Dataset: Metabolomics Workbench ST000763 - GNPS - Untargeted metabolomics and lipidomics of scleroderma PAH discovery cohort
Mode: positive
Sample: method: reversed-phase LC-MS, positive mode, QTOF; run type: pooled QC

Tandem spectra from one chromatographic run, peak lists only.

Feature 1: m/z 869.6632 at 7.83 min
productMz: [184.0721,631.6235,641.5944,750.5709,782.5666,782.6190,793.6810,809.5125,809.5710,809.6439,810.5558,810.6069,811.6031,811.6790]
height: [19.3,13.9,6.8,8.7,9.2,5.5,4.3,14.9,8.3,99.9,9.7,4.9,100.0,15.3]

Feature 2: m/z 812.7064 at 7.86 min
productMz: [184.0723,185.0769,264.2676,265.2716,614.6133,627.5368,629.5399,629.5999,631.6166,632.6242,753.5801,789.6801,794.6755,810.6440]
height: [88.2,5.3,8.4,8.2,6.4,4.7,6.4,4.4,7.9,26.9,22.1,4.5,100.0,5.0]

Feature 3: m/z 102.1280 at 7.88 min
productMz: [58.0684,60.0479,60.0845,72.0836,74.0989,84.0836,102.1295]
height: [16.0,45.9,14.0,3.0,10.1,1.6,100.0]

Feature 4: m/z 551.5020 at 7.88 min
productMz: [83.0856,177.1664,203.1429,549.7266,549.7630,551.5045]
height: [0.7,1.3,1.1,2.9,1.2,100.0]

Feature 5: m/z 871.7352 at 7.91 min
productMz: [184.0730,813.6843,871.7385]
height: [15.7,100.0,16.0]

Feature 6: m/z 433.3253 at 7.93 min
productMz: [119.0851,136.9264,162.9480,222.0224,278.2905,349.2311,374.3869,404.3256,424.3271,433.3253]
height: [8.5,1.8,10.9,9.3,5.2,5.8,9.0,18.8,6.4,100.0]

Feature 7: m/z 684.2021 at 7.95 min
productMz: [147.0654,207.0323,221.0839,266.9987,281.0501,295.1038,341.0177,355.0695,400.9847,429.0872,489.0534,684.2021]
height: [1.6,3.3,5.5,3.0,3.5,1.6,21.8,12.7,2.1,31.0,1.2,100.0]

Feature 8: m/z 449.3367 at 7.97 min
productMz: [59.0635,86.1089,411.3169,419.3153,419.3370,419.8097,420.3212,428.3023,449.3374]
height: [63.0,4.2,9.1,12.3,3.1,30.7,48.2,12.4,100.0]

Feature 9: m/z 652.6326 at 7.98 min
productMz: [339.2955,355.2809,355.3223,379.2843,407.3167,435.3417,465.3887,519.4376,547.4716,575.5059,617.5452,634.5809,634.6371,652.6335]
height: [27.9,77.4,22.3,73.1,32.6,12.8,10.2,15.1,34.3,64.5,20.8,14.3,10.7,100.0]

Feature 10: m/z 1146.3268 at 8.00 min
productMz: [266.9997,281.0521,341.0128,355.0691,371.0991,415.0393,429.0864,445.1211,503.1078,519.1398,651.1339,889.2286,1111.2859,1146.3208]
height: [1.6,3.6,3.8,11.7,9.6,1.1,10.2,9.3,4.4,2.0,1.2,1.1,10.2,100.0]

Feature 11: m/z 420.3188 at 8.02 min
productMz: [162.9470,184.0797,222.0168,264.2683,288.1996,294.9901,297.0080,312.9993,325.0503,337.2366,355.0973,392.3185,411.3140,420.3201]
height: [17.7,2.1,7.1,7.1,1.3,3.9,2.0,7.7,11.9,2.8,1.4,3.0,25.0,100.0]

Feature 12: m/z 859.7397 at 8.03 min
productMz: [184.0723,801.6824,859.7294]
height: [17.5,100.0,21.6]

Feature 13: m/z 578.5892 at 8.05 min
productMz: [266.2832,284.2976,312.3253,560.5767,578.5827]
height: [24.3,4.8,8.7,22.5,100.0]

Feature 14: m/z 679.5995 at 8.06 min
productMz: [59.0626,262.2505,265.2541,379.2833,380.2849,381.2984,382.3063,574.4844,578.5912,602.5154,603.5803,661.6335,662.5447,679.5926]
height: [25.6,1.6,1.5,3.2,3.8,2.6,3.5,1.7,2.0,7.5,2.5,2.3,2.8,100.0]

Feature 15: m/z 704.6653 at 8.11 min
productMz: [59.0636,184.0724,185.0775,369.3586,370.3581,628.5958,686.5586,704.6606]
height: [9.7,33.2,3.9,1.7,1.0,3.9,2.8,100.0]

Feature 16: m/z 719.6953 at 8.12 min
productMz: [184.0735,262.2507,321.2117,340.3665,369.3470,584.5886,602.5804,602.5991,604.5333,620.5699,620.5964,628.5967,659.4875,719.6877]
height: [32.1,30.5,14.3,10.9,7.8,16.0,100.0,36.2,5.4,5.5,32.4,7.4,7.6,45.6]

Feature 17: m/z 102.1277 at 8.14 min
productMz: [58.0682,60.0478,60.0848,72.0837,74.0983,102.1294]
height: [16.8,44.6,19.1,3.1,14.0,100.0]

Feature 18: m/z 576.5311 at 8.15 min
productMz: [59.0612,88.1134,100.1139,177.0998,277.2166,489.2419,559.3707,559.3969,576.5368]
height: [1.2,0.8,4.7,1.6,4.0,1.8,4.3,0.9,100.0]

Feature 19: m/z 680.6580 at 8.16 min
productMz: [439.2088,495.2646,551.3270,565.5074,593.5988,607.3901,617.6086,635.6165,663.4539,680.6635]
height: [3.5,11.6,15.1,4.8,12.1,25.0,10.2,6.2,100.0,48.5]

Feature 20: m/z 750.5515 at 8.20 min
productMz: [88.1127,184.0720,184.0844,185.0775,361.2794,390.2884,663.4681,750.5515]
height: [7.6,4.9,1.4,0.6,4.3,5.1,4.9,100.0]

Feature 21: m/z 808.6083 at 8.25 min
productMz: [184.0730,203.1807,269.2250,350.3775,361.2724,363.3644,448.3543,484.2834,603.5289,625.5165,667.5975,749.5034,790.6085,808.6102]
height: [4.4,1.0,0.8,0.9,17.5,1.0,13.0,1.4,0.6,1.0,6.9,1.8,1.1,100.0]

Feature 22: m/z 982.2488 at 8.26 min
productMz: [223.0572,281.0496,281.0654,297.0876,341.0187,355.0676,371.0980,371.1148,429.0767,429.0927,445.1177,503.0994,505.0990,982.2560]
height: [7.2,4.3,2.7,3.5,11.3,30.4,15.5,5.0,2.8,7.3,10.9,3.7,3.7,100.0]

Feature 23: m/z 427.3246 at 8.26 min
productMz: [86.1002,118.9229,136.9278,162.9460,166.0613,184.0756,222.0230,264.2678,264.2829,295.2090,308.2129,406.3315,418.3213,427.3286]
height: [1.6,3.6,2.0,17.6,1.4,2.9,7.7,10.7,2.0,6.4,1.5,8.1,28.6,100.0]

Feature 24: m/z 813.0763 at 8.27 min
productMz: [264.2676,282.2802,614.6203,632.6317,650.6434,794.6843]
height: [29.5,3.7,11.5,44.6,5.4,100.0]

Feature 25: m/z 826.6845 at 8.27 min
productMz: [184.0731,654.6118,778.6070,815.6965]
height: [40.4,12.9,29.6,100.0]

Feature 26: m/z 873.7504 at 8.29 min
productMz: [184.0735,815.6996,873.7518]
height: [16.1,100.0,14.6]

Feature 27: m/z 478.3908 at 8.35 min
productMz: [88.0773,88.1134,337.2682,418.8243,427.3242,427.8231,460.1859,478.3849]
height: [9.9,100.0,3.1,8.1,7.1,28.4,3.7,57.2]

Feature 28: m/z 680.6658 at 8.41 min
productMz: [59.0635,381.2982,383.3171,435.3483,463.3761,547.4710,551.3328,575.5055,581.6044,603.5304,604.5983,607.3882,663.4563,680.6655]
height: [14.0,9.4,4.1,2.0,1.7,1.8,1.7,2.7,1.8,2.7,4.4,2.8,7.0,100.0]

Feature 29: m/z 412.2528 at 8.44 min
productMz: [55.0598,83.0874,88.1162,100.1149,224.1380,245.2266,310.1656,412.2466]
height: [6.3,9.4,24.6,100.0,15.4,8.8,13.2,99.8]

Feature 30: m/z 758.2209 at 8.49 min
productMz: [147.0646,184.0724,207.0316,221.0834,267.0014,281.0496,326.9673,341.0182,355.0711,369.1182,415.0338,429.0881,503.1080,758.2183]
height: [1.7,2.3,1.6,3.7,0.9,17.2,1.5,8.0,4.4,0.9,5.1,8.9,12.7,100.0]

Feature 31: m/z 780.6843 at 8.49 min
productMz: [100.1125,146.9807,184.0714,222.0509,475.3391,481.3811,493.3810,563.4733,575.5037,597.4870,720.5790,721.4747,745.6171,780.6808]
height: [6.9,2.4,6.0,1.5,2.1,2.9,1.7,1.6,3.3,18.7,1.7,27.5,8.8,100.0]

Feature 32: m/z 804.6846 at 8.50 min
productMz: [100.1125,146.9830,184.0719,185.0773,369.3546,413.2665,490.3135,599.5074,621.4855,744.5086,744.6357,745.4774,768.5693,804.6840]
height: [2.0,1.3,12.1,2.6,5.6,3.0,1.2,1.5,7.8,2.4,1.2,10.4,2.2,100.0]

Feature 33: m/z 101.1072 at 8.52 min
productMz: [55.0567,56.0619,59.0637,60.0556,83.0864,84.0894]
height: [71.6,73.6,100.0,6.0,13.8,89.5]

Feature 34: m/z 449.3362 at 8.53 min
productMz: [59.0625,419.3340,449.3372]
height: [57.6,6.5,100.0]

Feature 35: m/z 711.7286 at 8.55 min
productMz: [88.1126,264.2754,284.2918,588.5923,606.6185,624.6292,624.6918,634.6146,648.6011,648.6308,666.6561,711.7345]
height: [31.9,1.5,2.4,3.1,23.0,45.5,1.5,1.9,1.6,4.4,1.9,100.0]

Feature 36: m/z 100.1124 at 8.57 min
productMz: [53.0431,55.0575,83.0877,100.1143]
height: [3.4,100.0,80.5,81.0]

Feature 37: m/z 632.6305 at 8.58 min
productMz: [262.2543,263.2586,264.2636,266.2818,268.2987,284.2890,349.3506,366.3705,614.5715,614.6218,632.6313]
height: [0.8,1.8,1.1,10.2,2.3,1.9,0.5,1.2,0.7,13.9,100.0]

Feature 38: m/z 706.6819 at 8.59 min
productMz: [333.2765,339.2900,385.3462,407.3113,409.3308,411.3474,433.3333,547.4734,573.4828,591.5759,601.5151,629.5228,671.5560,706.6728]
height: [11.3,13.0,65.8,9.2,9.1,20.4,21.6,21.6,13.4,9.4,9.1,9.0,16.8,100.0]

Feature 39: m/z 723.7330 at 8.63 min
productMz: [88.1133,264.2691,369.3522,370.3561,600.6060,606.6144,618.6171,624.6281,636.6277,723.7316]
height: [31.6,8.1,4.1,5.3,3.4,3.0,45.3,9.8,17.8,100.0]

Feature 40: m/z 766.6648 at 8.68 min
productMz: [88.0777,88.1134,184.0743,282.2776,308.2930,310.3093,387.2923,577.5149,625.5222,748.5351,749.5104,766.6655]
height: [1.1,15.2,1.7,1.2,1.1,1.1,0.7,0.8,0.6,0.7,0.5,100.0]

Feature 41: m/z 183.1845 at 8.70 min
productMz: [55.0624,59.0642,65.9299,82.0658,83.0507,98.9823,99.0541,113.0665,124.0731,124.0982,141.1062,165.9680,183.1849]
height: [1.6,3.3,0.9,1.0,3.0,8.6,11.4,2.3,9.7,3.6,17.8,2.8,100.0]

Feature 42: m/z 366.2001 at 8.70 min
productMz: [88.1133,201.0469,223.1086,279.0931,308.1505,324.1719,366.2001]
height: [32.7,12.4,13.3,100.0,4.7,3.6,28.1]

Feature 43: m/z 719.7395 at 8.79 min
productMz: [184.0709,266.2792,282.2819,283.2793,340.2943,354.3667,496.4398,602.6202,620.6300,656.6320,660.6146,661.6387,702.6187,719.7349]
height: [6.5,5.6,6.3,6.6,4.1,4.8,5.3,25.7,100.0,5.4,8.4,4.3,9.3,56.5]

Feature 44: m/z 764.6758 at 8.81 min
productMz: [88.1132,100.1134,102.1291,184.0736,447.3331,448.3300,579.5335,623.5065,633.6286,647.6577,659.6532,665.6624,747.5742,764.6734]
height: [2.9,12.7,1.5,3.0,1.3,2.1,20.3,1.4,1.5,1.6,3.5,2.6,2.0,100.0]

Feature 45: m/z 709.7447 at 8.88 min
productMz: [59.0630,264.2672,341.2068,410.3362,411.3463,412.3485,435.3464,436.3523,576.5059,604.5328,610.6351,632.6339,633.6348,650.6476]
height: [100.0,15.0,12.4,10.1,21.2,26.4,18.8,32.3,34.6,8.2,8.7,48.2,26.0,17.0]

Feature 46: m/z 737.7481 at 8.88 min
productMz: [88.1134,264.2683,282.2783,579.5307,614.6261,632.6347,638.6450,650.6434,702.5785,737.7480]
height: [35.3,9.6,1.5,1.4,3.8,47.2,5.0,18.4,2.0,100.0]

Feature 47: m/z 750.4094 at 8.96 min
productMz: [709.3794,750.4036]
height: [100.0,16.1]

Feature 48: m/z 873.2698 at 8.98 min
productMz: [59.0640,184.0730,185.0750,758.5821,785.6191,786.5993,813.5332,843.0778,851.7160,855.7534,873.2734]
height: [5.5,28.2,2.0,4.4,1.5,28.1,1.0,3.4,1.0,1.0,100.0]

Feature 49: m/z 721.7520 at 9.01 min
productMz: [59.0633,88.1127,100.1131,184.0704,266.2930,282.3215,580.5377,604.6365,622.6514,634.6438,634.6700,686.5956,686.6439,721.7489]
height: [16.2,17.2,4.5,10.3,4.3,4.2,41.7,17.5,100.0,13.7,5.2,5.4,8.2,90.2]

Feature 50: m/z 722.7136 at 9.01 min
productMz: [59.0629,423.3454,425.3638,449.3602,463.3724,547.4748,561.4899,575.5029,579.5318,589.5201,623.6552,646.6500,704.6982,722.7098]
height: [9.4,2.8,11.4,11.1,1.9,2.6,2.6,15.3,2.0,2.0,4.3,3.3,2.8,100.0]

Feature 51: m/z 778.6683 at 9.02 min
productMz: [193.0174,221.0481,461.2962,473.3324,489.3254,491.3318,575.4965,577.5175,713.5539,725.6137,743.6207,760.6245,761.6346,778.6576]
height: [2.3,12.6,5.2,19.2,2.9,2.3,3.0,5.0,2.1,10.3,64.4,2.7,6.8,100.0]

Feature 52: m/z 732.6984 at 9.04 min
productMz: [88.1117,177.1078,184.0728,369.3482,370.3506,371.3530,547.3232,549.4798,646.6411,664.6572,697.6056,714.6221,715.6097,732.6978]
height: [13.5,1.7,26.9,4.7,11.5,4.6,2.2,1.3,3.7,1.9,3.5,1.3,3.2,100.0]

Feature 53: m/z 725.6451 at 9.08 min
productMz: [59.0618,74.0974,335.1300,362.2819,369.3432,413.2723,542.4940,627.5405,648.6647,652.6708,666.4799,666.5149,708.6245,725.6362]
height: [11.1,1.0,1.1,2.0,0.7,1.6,5.4,0.9,2.0,6.4,10.6,0.6,0.6,100.0]

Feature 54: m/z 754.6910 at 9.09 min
productMz: [88.0771,88.1131,184.0729,481.3929,523.4750,551.5029,613.5493,649.6657,655.6655,667.6763,672.6268,695.4575,695.5152,754.6824]
height: [2.2,23.6,1.2,1.0,5.2,14.5,1.2,1.9,1.1,3.2,1.1,1.5,0.8,100.0]

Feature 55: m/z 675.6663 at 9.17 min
productMz: [281.2842,360.3510,638.5853,640.6260,641.6882,642.0897,642.2877,642.4753,642.6674,642.8820,658.6378,675.6634]
height: [3.2,40.1,4.0,100.0,7.0,9.6,9.9,7.5,13.9,3.6,7.4,9.0]

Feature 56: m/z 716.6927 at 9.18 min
productMz: [59.0634,282.2815,575.4962,716.6926]
height: [27.6,0.8,1.0,100.0]

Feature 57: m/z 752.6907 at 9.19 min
productMz: [67.0598,74.0996,88.0772,88.1129,100.1139,292.2901,361.2692,369.3397,392.2905,611.5088,611.5455,661.6677,664.6473,711.3978]
height: [6.4,24.6,42.8,100.0,17.7,6.7,46.2,17.0,42.8,9.7,4.9,20.2,15.2,5.2]

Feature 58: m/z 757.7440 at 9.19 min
productMz: [83.0868,100.1134,337.2405,338.2453,697.5870,757.7403]
height: [4.0,55.0,3.3,2.6,9.4,100.0]

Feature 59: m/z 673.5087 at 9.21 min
productMz: [358.3400,359.3300,638.6145,639.6265]
height: [12.8,3.2,100.0,5.0]

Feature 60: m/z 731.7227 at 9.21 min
productMz: [74.0993,184.0717,185.0761,236.2372,237.2425,264.2726,370.3533,430.3816,474.4928,632.6317,640.6349,671.5920,714.5631,731.7266]
height: [17.9,22.0,0.7,1.5,1.1,1.7,1.0,0.7,1.1,1.7,2.8,0.9,1.8,100.0]

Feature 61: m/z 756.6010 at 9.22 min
productMz: [100.1128,184.0731,337.2422,397.2943,636.5274,696.5873,756.6068]
height: [2.5,2.3,17.7,1.9,1.3,33.9,100.0]

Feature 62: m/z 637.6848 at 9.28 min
productMz: [268.2997,269.3028,286.3096,287.3140,368.3888,369.3923,619.6575]
height: [41.5,31.1,6.9,5.6,12.6,17.3,100.0]

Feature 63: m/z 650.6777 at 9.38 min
productMz: [264.2676,268.2947,282.2823,282.3157,296.3316,300.3274,314.3275,354.3753,368.3927,614.6141,632.6660,633.6335,650.6809]
height: [2.7,1.4,2.0,11.1,1.8,2.6,1.0,1.0,3.7,1.0,27.6,0.9,100.0]

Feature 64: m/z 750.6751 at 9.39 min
productMz: [88.1132,451.3791,453.3928,463.3819,477.3938,479.4029,493.4250,521.4480,549.4882,561.4874,563.5043,575.4984,577.5139,750.6686]
height: [12.7,3.5,5.2,1.2,4.4,2.5,3.2,1.8,7.6,2.1,1.4,3.0,1.4,100.0]

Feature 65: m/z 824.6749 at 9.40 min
productMz: [184.0722,264.2690,501.3997,520.5048,525.3893,527.4089,551.4045,601.5173,603.5374,641.6008,764.5652,765.5922,806.5637,824.6655]
height: [3.8,2.0,1.5,6.3,4.8,5.2,1.3,13.3,2.9,1.3,2.3,2.8,1.2,100.0]

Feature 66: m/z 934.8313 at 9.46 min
productMz: [88.1131,337.2750,339.2870,613.4822,615.4949,621.4889,623.5024,625.5182,917.7185]
height: [6.9,6.7,3.5,13.9,3.6,4.1,100.0,28.0,34.8]

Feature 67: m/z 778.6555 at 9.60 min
productMz: [221.0489,473.3295,479.4090,481.4236,493.4269,507.4415,519.4396,533.4591,535.4720,547.4688,561.4872,575.5054,743.6230,761.6415]
height: [20.1,31.6,23.9,50.8,20.8,29.4,33.4,14.6,17.2,12.4,38.5,15.0,100.0,15.0]

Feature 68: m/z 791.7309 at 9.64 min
productMz: [492.4118,493.4261,494.4279,495.4411,496.4432,517.4238,518.4276,546.4590,550.4934,574.4923,575.5058,576.5074,604.5371,774.6677]
height: [47.9,27.7,48.8,58.8,99.8,44.6,86.8,43.1,38.5,54.0,36.2,100.0,43.6,34.4]

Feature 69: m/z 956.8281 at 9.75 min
productMz: [88.1123,610.5121,623.5076,635.4984,647.5074,794.7898,798.6643,873.7017,874.6971,898.6905,898.7135,939.7479]
height: [3.6,7.7,5.4,3.3,3.7,6.6,11.4,4.3,100.0,16.2,3.9,5.2]

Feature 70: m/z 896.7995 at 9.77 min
productMz: [261.2212,263.2362,579.5343,596.4773,597.4855,598.4905,599.4953,600.5055,601.5093,861.7206,879.7338]
height: [3.2,3.0,3.1,3.1,27.6,81.2,100.0,53.4,59.4,9.2,93.5]

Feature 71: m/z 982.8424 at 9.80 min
productMz: [88.1128,824.6781,897.6890,900.7129,924.7162,965.7313,982.8286]
height: [2.9,4.1,5.5,54.2,14.0,3.2,100.0]

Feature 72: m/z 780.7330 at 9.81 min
productMz: [184.0734,481.4235,493.4254,507.4398,509.4548,521.4564,535.4711,537.4885,549.4866,563.5008,577.5182,597.4827,721.4677,745.6257]
height: [7.0,100.0,12.3,48.4,43.7,86.7,51.9,17.0,23.4,75.4,27.4,5.4,6.7,17.5]

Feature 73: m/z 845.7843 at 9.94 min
productMz: [545.4569,546.4599,547.4716,548.4752,549.4876,550.4903,571.4721,572.4755,573.4869,574.4907,576.5069,600.5070,602.5220,828.7155]
height: [18.2,32.7,25.4,46.4,63.7,100.0,31.4,63.5,26.7,56.0,21.6,43.9,19.7,60.3]

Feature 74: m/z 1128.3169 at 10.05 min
productMz: [207.0321,221.0827,281.0497,295.1013,341.0134,355.0689,369.1220,415.0381,429.0872,503.1025,577.1236,1111.2734,1111.3093,1128.3113]
height: [0.7,3.3,3.9,1.4,2.3,10.5,0.9,0.8,11.8,3.5,1.1,1.8,1.1,100.0]

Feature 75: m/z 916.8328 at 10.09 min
productMz: [88.0759,88.1134,601.5175,603.5332,899.7618,916.8228]
height: [3.4,41.2,5.4,11.2,1.8,100.0]

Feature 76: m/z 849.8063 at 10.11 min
productMz: [548.4749,549.4800,550.4877,551.4945,552.4968,574.4907,575.4941,576.4997,577.5094,578.5135,602.5225,603.5250,604.5292,832.7374]
height: [28.3,60.0,89.2,100.0,75.2,37.3,78.1,91.8,64.0,56.6,16.0,46.1,44.6,35.5]

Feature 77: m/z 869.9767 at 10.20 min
productMz: [88.1115,551.4740,552.4957,553.5030,570.5419,572.4675,572.5789,582.5421,587.5009,588.5961,599.5059,782.5567,782.5838,852.7225]
height: [85.9,54.3,50.3,42.3,24.5,24.6,38.9,43.4,37.4,31.1,54.5,28.7,53.9,100.0]

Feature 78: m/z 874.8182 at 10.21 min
productMz: [573.4857,574.4907,575.4971,576.5062,577.5125,578.5216,579.5249,599.5030,600.5059,601.5111,602.5211,603.5250,839.7393,857.7509]
height: [16.4,48.4,75.7,58.9,93.6,82.0,85.5,20.6,74.6,100.0,14.7,17.6,14.9,77.7]

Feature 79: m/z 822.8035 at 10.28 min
productMz: [521.4558,523.4697,549.4852,551.5021,577.5163,605.5496,805.7276]
height: [11.9,80.0,100.0,45.8,72.8,7.4,4.6]

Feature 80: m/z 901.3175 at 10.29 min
productMz: [577.5145,578.5221,579.5226,580.5276,599.5038,600.5084,601.5148,602.5198,603.5325,626.5233,627.5259,882.8580,883.7682,884.7679]
height: [28.8,85.2,100.0,12.5,8.2,20.9,50.5,11.3,15.4,18.3,33.2,8.0,27.0,8.2]

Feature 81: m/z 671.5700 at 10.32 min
productMz: [119.0870,147.1182,161.1244,369.3539,369.3700,557.4209,671.5731]
height: [0.9,4.0,3.1,11.7,2.4,1.9,100.0]

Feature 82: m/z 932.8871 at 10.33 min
productMz: [74.0984,75.1022,100.1132,101.1166,102.1283,914.9037]
height: [32.4,6.8,19.3,8.9,100.0,7.6]

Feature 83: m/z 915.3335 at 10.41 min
productMz: [609.8665,610.8724,611.8782,612.8856,613.8920,614.8914,616.6218,617.5421,634.6536,896.8781,905.7614,915.3339]
height: [3.5,25.7,35.6,21.5,7.2,1.3,1.2,1.5,1.2,4.2,1.6,100.0]

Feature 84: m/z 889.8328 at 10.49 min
productMz: [575.4995,576.5064,589.5181,590.5209,591.5332,592.5370,601.5172,602.5219,603.5347,604.5377,615.5319,616.5368,871.8682,872.7792]
height: [10.6,17.6,48.9,100.0,46.0,84.4,36.2,84.8,13.0,26.2,9.3,27.4,14.8,21.2]

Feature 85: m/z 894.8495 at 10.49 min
productMz: [59.0633,88.0780,88.1130,551.5025,552.5024,577.5135,578.5110,578.5325,590.5228,623.5123,829.6592,834.7672,859.7003,894.8414]
height: [0.8,2.0,15.2,3.3,3.5,3.0,1.3,2.6,0.9,2.0,1.0,2.7,2.2,100.0]

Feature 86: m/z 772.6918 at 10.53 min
productMz: [83.0875,100.1130,184.0725,343.1908,344.1838,772.6922]
height: [5.1,38.5,14.9,16.6,4.2,100.0]

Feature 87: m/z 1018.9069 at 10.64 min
productMz: [161.1317,369.3507,370.3551,738.7065]
height: [3.1,100.0,56.5,3.9]

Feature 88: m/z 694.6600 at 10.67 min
productMz: [369.3516,370.3552,371.3585,579.5341]
height: [44.0,100.0,66.2,20.2]

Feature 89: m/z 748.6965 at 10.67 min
productMz: [83.0844,100.1123,319.1922,320.2013,369.3457,370.3529,379.2161,748.6904]
height: [2.2,31.3,4.4,3.0,2.2,4.6,1.2,100.0]

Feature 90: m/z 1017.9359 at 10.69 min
productMz: [135.1183,243.2103,287.2751,369.3505,579.5416,605.5573,629.5547,737.6974,882.7548,883.7731,918.9070,957.7321,959.7969,1017.9340]
height: [1.6,1.8,1.5,38.2,2.2,1.7,2.1,2.2,2.2,1.9,1.5,6.9,5.6,100.0]

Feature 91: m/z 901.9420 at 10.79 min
productMz: [577.5211,578.5242,580.5378,600.4996,601.5156,602.5223,602.6248,603.5312,604.5356,628.5399,786.5958,884.7787,884.8802]
height: [4.1,6.1,4.2,9.5,48.7,100.0,22.4,27.9,59.1,6.0,6.2,22.7,8.5]
